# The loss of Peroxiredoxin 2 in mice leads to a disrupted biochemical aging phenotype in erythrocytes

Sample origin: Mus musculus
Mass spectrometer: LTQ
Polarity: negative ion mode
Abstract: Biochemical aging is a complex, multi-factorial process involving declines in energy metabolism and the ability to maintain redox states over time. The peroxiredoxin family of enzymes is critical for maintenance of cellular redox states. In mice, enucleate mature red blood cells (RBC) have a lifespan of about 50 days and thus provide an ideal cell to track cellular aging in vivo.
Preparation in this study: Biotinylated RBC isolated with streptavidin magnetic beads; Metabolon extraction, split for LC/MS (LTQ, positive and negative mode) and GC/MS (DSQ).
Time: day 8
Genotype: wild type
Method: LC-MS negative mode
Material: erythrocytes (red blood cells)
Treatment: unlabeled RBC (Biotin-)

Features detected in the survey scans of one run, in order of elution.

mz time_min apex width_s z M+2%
412.5 2.83 1.7e3 4 - -
228.9 2.83 8.1e3 32 - -
372.7 2.83 2.4e3 23 - -
298.7 2.83 1.4e3 4 - -
350.5 2.84 1.6e3 21 - -
334.6 2.85 2.2e3 13 - -
302.5 2.86 1.4e3 5 - -
329.4 2.86 1.4e3 5 - -
330.5 2.86 3.2e3 17 - -
250.2 2.86 1.3e3 7 - -
285.2 2.87 2.6e3 4 - -
273.0 2.87 2.2e3 3 - -
223.1 2.88 6.8e3 2 1 -
216.7 2.88 1.6e3 5 - -
496.7 2.89 2.3e3 2 - -
286.3 2.89 1.8e3 4 - -
494.9 2.89 6.2e3 2 1 -
642.9 2.89 2.5e3 2 1 28
140.3 2.89 2.5e3 3 - -
435.0 2.89 2.0e3 3 - -
382.0 2.89 1.9e3 5 - -
363.1 2.89 1.4e3 15 - -
419.1 2.90 1.4e4 3 1 -
258.9 2.90 1.2e4 2 - -
234.0 2.90 1.2e4 2 - -
236.1 2.90 6.9e3 2 - -
296.0 2.90 6.0e3 2 - -
242.4 2.90 4.4e3 2 - -
819.0 2.90 3.7e3 2 - -
303.2 2.90 2.6e3 2 - -
293.6 2.90 2.5e3 3 - -
329.1 2.90 2.3e3 9 - -
226.1 2.90 1.7e3 4 - -
411.2 2.90 1.6e3 3 - -
216.0 2.90 1.6e3 3 - -
289.0 2.90 1.4e3 2 - -
332.2 2.90 1.4e3 2 - -
251.9 2.90 1.3e3 11 - -
421.1 2.91 1.2e4 3 1 20
282.0 2.91 9.1e3 4 - -
246.9 2.91 6.4e3 3 1 -
820.9 2.91 5.5e3 2 1 -
258.1 2.91 4.7e3 4 - -
257.2 2.91 4.1e3 3 - -
238.2 2.91 3.2e3 3 - -
298.2 2.91 2.4e3 5 - -
639.8 2.91 2.3e3 5 - -
442.7 2.91 2.0e3 4 - -
440.4 2.91 1.4e3 6 - -
823.9 2.91 1.4e3 2 - -
307.2 2.91 1.3e3 2 - -
178.1 2.91 1.0e4 2 - -
640.0 2.91 4.0e3 3 1 -
204.1 2.91 2.0e3 9 - -
862.7 2.91 2.0e3 3 - -
329.6 2.91 1.7e3 13 - -
413.3 2.92 3.2e3 3 - -
641.9 2.92 3.0e3 4 - -
414.2 2.92 1.5e3 3 - -
618.2 2.92 1.4e3 4 1 -
367.5 2.93 1.4e3 5 - -
559.4 2.94 7.3e3 2 1 9
365.5 2.94 3.1e3 5 - -
341.3 2.94 1.7e3 5 - -
372.9 2.94 1.6e3 1 - -
264.3 2.94 1.6e3 13 - -
274.2 2.94 1.4e3 3 - -
293.2 2.95 1.4e3 4 - -
366.0 2.96 1.6e3 2 - -
372.2 2.97 2.1e3 7 - -
363.0 2.97 1.8e3 7 - -
278.3 2.97 1.7e3 6 - -
189.1 2.97 3.5e3 3 - -
339.4 2.97 1.5e3 5 - -
144.3 3.00 3.8e3 14 - -
434.2 3.00 1.4e3 4 - -
326.5 3.01 1.3e3 2 - -
268.2 3.02 2.7e3 2 - -
328.1 3.02 2.1e3 4 - -
372.8 3.03 2.7e3 7 - -
418.3 3.04 1.6e3 6 - -
400.3 3.04 2.0e3 4 - -
350.6 3.04 1.9e3 6 - -
603.4 3.05 5.9e3 2 1 -
350.3 3.05 1.6e3 6 - -
556.1 3.05 1.4e3 3 - -
250.8 3.06 3.9e3 9 - -
373.7 3.06 1.7e3 7 - -
266.4 3.06 1.6e3 9 - -
311.2 3.07 5.9e3 4 - -
444.1 3.07 1.7e3 5 1 -
503.7 3.07 1.6e3 3 - -
265.2 3.07 1.4e3 4 - -
312.3 3.07 2.7e3 5 - -
463.1 3.07 2.6e3 3 - -
156.5 3.07 2.4e3 5 - -
343.0 3.07 1.6e3 3 - -
226.1 3.08 1.6e4 2 - -
228.1 3.08 7.6e3 3 - -
313.2 3.08 2.0e3 7 - -
228.9 3.09 9.1e3 12 - -
301.0 3.09 2.8e3 3 - -
334.6 3.09 2.4e3 10 - -
264.6 3.09 2.1e3 2 - -
259.3 3.09 1.5e3 6 - -
262.4 3.09 1.4e3 5 - -
385.1 3.10 4.3e3 1 1 16
476.8 3.10 1.4e3 3 - -
251.2 3.10 1.8e3 3 - -
427.5 3.10 1.4e3 3 1 -
561.9 3.11 1.3e3 2 - -
411.7 3.12 2.6e3 2 - -
341.8 3.12 1.4e3 4 - -
302.4 3.13 2.6e3 3 - -
316.5 3.13 2.6e3 13 - -
775.8 3.13 1.5e3 1 - -
289.8 3.13 1.4e4 2 1 -
303.6 3.13 1.3e4 2 - -
287.7 3.13 1.1e4 2 - -
486.0 3.13 1.0e4 2 - -
305.7 3.13 1.0e4 2 1 -
325.8 3.13 8.2e3 3 1 -
304.9 3.13 6.2e3 2 - -
507.0 3.13 4.9e3 3 - -
511.0 3.13 3.8e3 3 1 -
302.8 3.13 3.0e3 3 - -
278.1 3.13 3.0e3 3 - -
363.4 3.13 2.2e3 4 - -
310.2 3.13 1.5e3 2 - -
777.8 3.13 1.4e3 3 - -
509.0 3.14 8.2e3 2 1 -
327.9 3.14 6.1e3 3 - -
289.1 3.14 3.5e3 4 - -
773.8 3.14 2.5e3 2 - -
280.2 3.14 2.5e3 3 - -
339.5 3.14 1.6e3 10 - -
258.4 3.14 1.5e3 5 - -
647.4 3.15 4.6e3 2 1 13
192.2 3.15 2.3e3 2 - -
337.9 3.15 1.4e3 3 - -
385.1 3.15 5.5e3 2 - -
409.6 3.15 2.2e3 3 - -
411.5 3.15 1.8e3 2 - -
431.1 3.15 1.6e3 3 - -
228.3 3.16 5.1e3 10 - -
268.1 3.16 1.5e3 2 - -
314.2 3.17 1.4e3 4 - -
273.0 3.18 1.7e3 10 - -
265.2 3.19 1.5e3 5 - -
325.3 3.19 1.3e3 5 - -
462.2 3.19 8.4e3 2 1 -
484.0 3.19 1.7e3 3 - -
438.9 3.19 1.6e3 3 - -
412.8 3.19 1.4e3 2 - -
487.4 3.19 1.4e3 3 - -
440.4 3.20 2.3e3 10 - -
396.6 3.21 1.5e3 5 1 -
268.5 3.22 2.4e3 2 - -
270.3 3.22 2.1e3 11 - -
329.7 3.22 1.6e3 11 - -
385.1 3.23 3.9e3 2 1 -
400.4 3.23 1.7e3 4 - -
691.4 3.24 3.8e3 3 - -
470.4 3.24 1.4e3 9 - -
416.9 3.24 1.3e3 5 - -
316.6 3.25 3.3e3 11 - -
286.5 3.25 1.7e3 8 - -
378.7 3.25 1.6e3 5 - -
504.1 3.25 1.4e3 3 - -
197.1 3.25 5.2e3 5 - -
330.6 3.25 2.7e3 12 1 -
258.9 3.25 2.3e3 7 - -
234.1 3.25 1.9e3 6 - -
414.9 3.25 1.4e3 4 - -
202.3 3.26 4.7e3 2 - -
290.5 3.26 1.5e3 5 - -
430.5 3.27 1.5e3 3 1 -
266.5 3.28 1.9e3 7 - -
240.1 3.28 4.8e3 2 - -
156.2 3.28 2.3e3 10 - -
350.4 3.28 1.9e3 8 - -
303.4 3.28 1.7e3 3 - -
327.3 3.28 1.6e3 5 - -
501.0 3.28 1.5e3 2 - -
324.5 3.28 1.3e3 3 - -
372.8 3.29 3.1e3 21 - -
400.6 3.29 2.0e3 2 - -
216.3 3.29 1.7e3 5 - -
526.2 3.29 1.5e3 2 - -
474.5 3.29 1.5e3 5 - -
370.7 3.29 1.4e3 7 - -
373.2 3.30 2.4e3 5 - -
456.6 3.30 1.6e3 3 - -
274.2 3.30 1.6e3 6 - -
450.0 3.30 1.4e3 6 - -
416.8 3.31 1.7e3 2 - -
288.8 3.31 1.4e3 6 - -
438.7 3.31 1.4e3 4 - -
360.9 3.31 2.2e3 3 - -
375.0 3.31 1.4e3 3 - -
476.7 3.31 1.3e3 2 - -
735.5 3.32 3.1e3 2 1 22
250.2 3.32 2.2e3 8 - -
300.4 3.32 1.6e3 4 - -
466.5 3.33 1.6e3 1 - -
476.3 3.34 1.6e3 4 - -
486.7 3.34 1.4e3 6 - -
609.2 3.34 1.3e3 5 - -
345.3 3.34 1.3e3 5 - -
758.1 3.35 1.5e3 3 - -
208.1 3.35 6.6e3 2 - -
352.8 3.35 1.3e3 8 - -
462.6 3.35 1.3e3 4 - -
252.1 3.36 9.9e3 3 - -
331.1 3.36 4.0e3 3 1 -
314.7 3.36 1.6e3 4 - -
323.2 3.36 1.4e3 6 - -
432.5 3.36 1.4e3 4 - -
142.2 3.37 4.9e3 3 - -
286.8 3.37 1.7e3 3 - -
259.1 3.37 1.4e3 7 - -
144.3 3.38 5.4e3 5 - -
400.0 3.38 1.5e3 6 - -
206.3 3.38 1.5e3 3 - -
368.1 3.38 1.5e3 3 - -
386.7 3.38 1.5e3 7 - -
372.4 3.39 1.7e3 4 - -
266.8 3.40 2.8e3 6 - -
470.4 3.40 1.5e3 2 - -
613.5 3.40 1.5e3 2 - -
313.2 3.41 5.9e3 3 1 -
208.1 3.41 5.5e3 2 - -
339.1 3.41 1.6e3 8 - -
326.2 3.41 1.7e3 5 - -
434.5 3.41 1.5e3 12 - -
472.9 3.42 1.4e3 4 - -
432.2 3.43 9.2e3 2 1 -
240.2 3.43 2.7e3 6 - -
329.3 3.43 2.6e3 10 - -
440.3 3.43 2.5e3 13 - -
316.2 3.43 1.7e3 2 - -
272.5 3.44 2.0e3 7 - -
286.4 3.44 1.4e3 6 - -
431.3 3.44 1.5e3 3 - -
525.5 3.44 1.3e3 4 - -
457.1 3.45 2.0e3 3 - -
154.2 3.46 3.3e3 7 - -
456.1 3.46 2.0e3 5 - -
482.3 3.46 1.9e3 4 1 -
460.2 3.46 1.4e3 3 - -
402.8 3.46 1.4e3 8 - -
328.7 3.47 3.1e3 20 - -
478.5 3.47 1.9e3 8 - -
156.5 3.48 3.0e3 3 - -
418.5 3.48 2.3e3 21 - -
430.4 3.48 1.3e3 5 - -
456.4 3.49 2.1e3 10 - -
296.4 3.49 1.7e3 13 - -
327.2 3.50 1.7e3 4 - -
291.1 3.50 1.5e3 4 - -
512.4 3.50 1.5e3 3 - -
396.2 3.50 1.4e3 6 - -
357.3 3.50 1.4e3 4 - -
492.4 3.50 1.8e3 3 - -
463.7 3.50 1.7e3 5 - -
294.2 3.50 1.5e3 2 - -
515.9 3.50 1.5e3 4 - -
252.6 3.50 1.4e3 4 - -
439.7 3.50 1.4e3 7 - -
267.0 3.51 3.1e3 3 - -
315.1 3.51 1.5e3 12 - -
302.6 3.51 1.5e3 4 - -
431.5 3.51 1.4e3 7 - -
144.3 3.52 9.2e3 18 - -
313.2 3.53 3.8e3 1 - -
350.5 3.53 2.8e3 15 - -
326.6 3.53 2.2e3 8 - -
502.0 3.53 1.7e3 5 - -
314.2 3.53 1.6e3 1 - -
262.3 3.53 1.5e3 5 - -
867.5 3.53 1.5e3 2 - -
340.6 3.53 1.4e3 6 - -
421.7 3.53 1.4e3 2 - -
228.2 3.54 4.5e3 4 - -
440.8 3.54 2.8e3 5 - -
391.6 3.54 1.4e3 3 - -
250.2 3.54 1.7e3 5 - -
494.5 3.54 1.4e3 7 - -
287.2 3.54 1.3e3 10 - -
324.5 3.54 1.3e3 5 - -
476.4 3.55 4.2e3 2 1 -
953.4 3.55 4.1e3 2 1 -
442.7 3.55 1.7e3 6 - -
202.3 3.56 5.4e3 3 - -
365.2 3.56 2.6e3 4 - -
267.3 3.56 2.1e3 2 - -
331.3 3.57 2.1e3 5 - -
328.4 3.57 2.5e3 3 - -
330.6 3.57 2.5e3 12 - -
309.3 3.57 1.6e3 6 - -
434.1 3.57 1.5e3 7 - -
156.4 3.58 3.7e3 3 - -
266.9 3.58 2.7e3 5 - -
302.1 3.58 1.7e3 2 - -
397.0 3.58 1.6e3 2 - -
378.9 3.58 1.4e3 6 - -
194.2 3.59 2.3e3 22 - -
327.0 3.60 1.9e3 3 - -
491.3 3.60 1.6e3 3 - -
619.2 3.60 1.4e3 3 - -
469.1 3.60 5.8e3 2 1 -
343.5 3.60 1.5e3 5 - -
379.6 3.60 1.5e3 3 - -
506.1 3.60 1.4e3 9 - -
493.5 3.60 1.4e3 4 - -
242.1 3.61 4.7e3 3 - -
476.0 3.61 1.7e3 1 - -
406.4 3.61 1.4e3 4 - -
378.5 3.61 1.4e3 11 - -
303.7 3.62 3.8e3 2 - -
464.3 3.62 1.6e3 6 - -
512.9 3.63 4.5e3 2 1 -
196.1 3.63 2.2e3 34 - -
268.3 3.63 1.5e3 10 - -
591.7 3.63 1.5e3 4 - -
487.8 3.63 1.5e3 3 - -
221.1 3.63 4.6e3 3 - -
224.1 3.63 3.4e3 4 - -
225.2 3.63 2.9e3 30 - -
222.1 3.63 1.9e3 4 - -
372.0 3.63 1.7e3 4 - -
505.9 3.63 1.6e3 4 1 -
412.6 3.63 1.5e3 6 - -
543.2 3.63 1.5e3 2 - -
680.5 3.63 1.5e3 5 - -
430.9 3.63 1.3e3 4 - -
342.9 3.64 3.3e3 5 - -
216.2 3.64 2.1e3 6 - -
417.0 3.64 1.7e3 10 - -
382.3 3.64 1.7e3 3 - -
288.4 3.64 1.4e3 2 - -
375.0 3.64 1.4e3 5 - -
329.3 3.65 2.9e3 7 - -
497.9 3.65 1.5e3 2 - -
419.5 3.65 1.5e3 3 - -
485.6 3.65 1.4e3 6 - -
454.4 3.65 1.3e3 5 - -
325.2 3.66 5.3e3 2 - -
535.3 3.66 1.5e3 10 - -
432.7 3.66 1.5e3 5 - -
252.2 3.66 1.4e3 13 - -
354.8 3.66 1.4e3 5 - -
518.1 3.66 1.3e3 4 - -
328.7 3.66 4.4e3 8 - -
434.6 3.66 2.0e3 5 - -
388.6 3.66 1.9e3 4 - -
264.5 3.66 1.8e3 4 - -
505.5 3.66 1.5e3 3 - -
440.2 3.67 2.3e3 7 - -
399.0 3.67 2.1e3 2 - -
366.4 3.67 1.5e3 14 - -
310.2 3.67 1.3e3 3 - -
623.7 3.67 1.3e3 7 - -
272.8 3.68 2.8e3 6 - -
328.3 3.68 2.6e3 4 - -
396.5 3.68 1.9e3 7 - -
488.3 3.68 1.7e3 9 - -
384.7 3.68 1.5e3 3 - -
526.2 3.69 1.5e3 4 - -
500.8 3.69 1.5e3 3 - -
265.2 3.69 1.4e3 8 - -
363.4 3.69 2.7e3 9 - -
286.7 3.69 2.1e3 14 - -
439.2 3.69 1.4e3 3 - -
242.4 3.70 2.6e3 4 - -
303.2 3.70 1.9e3 5 - -
381.2 3.70 1.6e3 2 - -
446.6 3.70 1.4e3 5 - -
419.6 3.70 1.4e3 3 - -
314.6 3.70 1.4e3 5 - -
546.7 3.70 1.4e3 4 - -
386.4 3.71 1.8e3 3 - -
353.6 3.71 1.7e3 2 - -
406.4 3.71 1.4e3 5 - -
300.3 3.71 1.4e3 13 - -
416.4 3.71 1.3e3 5 - -
352.6 3.72 1.9e3 2 - -
370.6 3.72 1.6e3 3 - -
418.2 3.72 3.4e3 3 - -
484.6 3.72 1.8e3 7 - -
499.9 3.72 1.7e3 3 - -
247.0 3.73 1.9e3 3 - -
258.4 3.73 1.4e3 4 - -
649.2 3.73 1.3e3 4 - -
569.6 3.73 1.3e3 3 - -
372.1 3.74 1.9e3 7 - -
313.6 3.74 1.5e3 6 - -
524.3 3.74 1.5e3 5 - -
262.5 3.74 1.4e3 3 - -
326.7 3.75 2.3e3 8 - -
